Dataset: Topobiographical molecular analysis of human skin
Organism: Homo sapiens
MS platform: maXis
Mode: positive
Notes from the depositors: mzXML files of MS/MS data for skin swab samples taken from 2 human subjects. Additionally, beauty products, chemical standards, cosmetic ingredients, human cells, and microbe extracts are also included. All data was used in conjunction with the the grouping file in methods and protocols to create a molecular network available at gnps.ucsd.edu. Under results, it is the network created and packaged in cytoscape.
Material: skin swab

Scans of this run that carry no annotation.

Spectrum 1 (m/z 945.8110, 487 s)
n,m/z (Th),rel_int
1,115.1100,27.5
2,116.1139,8.9
3,173.1529,100.0
4,175.1335,10.3
5,231.1944,63.3
6,232.1974,13.3
7,233.1733,11.0
8,249.2043,7.1
9,289.2371,19.9
10,291.2132,16.8
11,347.2798,16.0
12,348.2805,10.6
13,349.2532,11.2
14,406.3205,6.9

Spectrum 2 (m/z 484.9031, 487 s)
n,m/z (Th),rel_int
1,115.1111,45.8
2,173.1536,100.0
3,175.1313,31.1
4,185.1311,34.3
5,214.1530,50.7
6,231.1966,60.2
7,233.1698,36.4
8,243.1763,64.7
9,244.1771,23.1
10,269.7182,24.8
11,437.3369,33.2
12,481.8690,21.0
13,482.3730,50.7
14,482.8740,32.5

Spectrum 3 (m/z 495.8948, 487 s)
n,m/z (Th),rel_int
1,115.1109,22.0
2,173.1528,34.6
3,185.1319,20.0
4,214.1551,19.4
5,231.1940,22.2
6,243.1760,33.4
7,272.1953,26.2
8,484.3495,64.4
9,484.8499,72.4
10,485.3460,20.4
11,485.8525,24.6
12,492.8615,100.0
13,493.3623,84.2
14,493.8630,27.0

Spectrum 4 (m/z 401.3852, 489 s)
n,m/z (Th),rel_int
1,110.1034,43.4
2,159.1182,47.2
3,185.1232,43.4
4,191.0343,41.5
5,233.0090,45.3
6,254.1950,39.6
7,268.1253,43.4
8,291.2699,75.4
9,292.2780,39.6
10,299.1602,39.6
11,365.3177,39.6
12,383.3451,100.0
13,385.3317,39.6
14,399.3079,75.4

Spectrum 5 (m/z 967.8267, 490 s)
n,m/z (Th),rel_int
1,116.1165,9.4
2,117.0869,12.0
3,173.1530,25.2
4,233.1734,9.0
5,246.9161,9.0
6,289.2363,19.2
7,291.2761,9.8
8,389.2444,9.0
9,718.4810,9.0
10,947.7218,12.0
11,962.7325,17.7
12,963.7338,100.0
13,964.7462,71.1
14,965.7352,47.0

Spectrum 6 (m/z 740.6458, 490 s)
n,m/z (Th),rel_int
1,115.1128,37.0
2,117.0910,23.5
3,173.1537,100.0
4,231.1922,46.3
5,233.1728,47.5
6,289.2358,39.5
7,291.2180,32.7
8,298.7419,49.4
9,299.2359,27.1
10,309.2263,29.0
11,337.1001,38.9
12,347.2759,46.3
13,365.1305,25.3
14,415.3284,29.0

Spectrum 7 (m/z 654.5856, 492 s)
n,m/z (Th),rel_int
1,107.0849,6.6
2,178.1118,8.2
3,231.0559,6.6
4,282.2436,6.9
5,311.2922,57.2
6,312.3017,23.0
7,337.1040,100.0
8,338.1064,64.2
9,563.3815,7.2
10,567.8262,8.2
11,615.4261,7.6
12,637.4916,24.7
13,639.4786,7.2
14,652.3979,7.9

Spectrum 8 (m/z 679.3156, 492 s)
n,m/z (Th),rel_int
1,117.0913,2.0
2,239.1647,2.0
3,243.0975,2.1
4,331.8946,2.0
5,335.1479,2.2
6,337.1059,63.6
7,338.0624,2.5
8,338.1089,11.7
9,365.1360,100.0
10,365.2036,2.7
11,365.2745,2.5
12,366.1372,41.6
13,677.4765,2.5

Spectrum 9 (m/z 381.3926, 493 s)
n,m/z (Th),rel_int
1,91.0532,48.3
2,119.0908,56.9
3,128.0622,50.0
4,131.0823,53.4
5,145.1025,100.0
6,157.1032,75.9
7,159.1175,84.5
8,161.1334,46.6
9,165.1635,46.6
10,173.1328,53.4
11,187.1434,48.3
12,261.2547,51.7
13,283.2467,48.3
14,323.1086,44.8

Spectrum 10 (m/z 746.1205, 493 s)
n,m/z (Th),rel_int
1,117.0907,25.8
2,173.1527,63.0
3,175.1357,27.1
4,231.1952,39.0
5,233.1764,26.8
6,269.7187,28.1
7,272.1938,17.6
8,289.2371,17.6
9,298.7346,29.2
10,301.2181,16.6
11,743.0560,84.4
12,743.5607,100.0
13,744.0646,53.2
14,744.5526,43.0

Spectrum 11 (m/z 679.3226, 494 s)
n,m/z (Th),rel_int
1,105.0333,4.7
2,125.0999,3.6
3,177.1182,3.6
4,337.1048,42.0
5,338.1069,9.9
6,339.1083,3.8
7,365.1363,100.0
8,366.1398,23.4
9,367.1390,4.2
10,367.2722,3.1
11,425.3025,2.6
12,451.2855,2.6
13,663.7834,2.6
14,677.4547,5.1

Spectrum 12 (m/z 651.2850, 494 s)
n,m/z (Th),rel_int
1,128.0615,4.2
2,163.1460,3.3
3,175.1313,3.3
4,200.1204,3.5
5,267.1530,3.3
6,323.2979,3.3
7,337.1035,100.0
8,338.1092,24.6
9,339.1143,10.1
10,340.1073,3.3
11,365.1366,5.0
12,608.4962,5.3
13,620.9180,3.7
14,649.4384,4.7
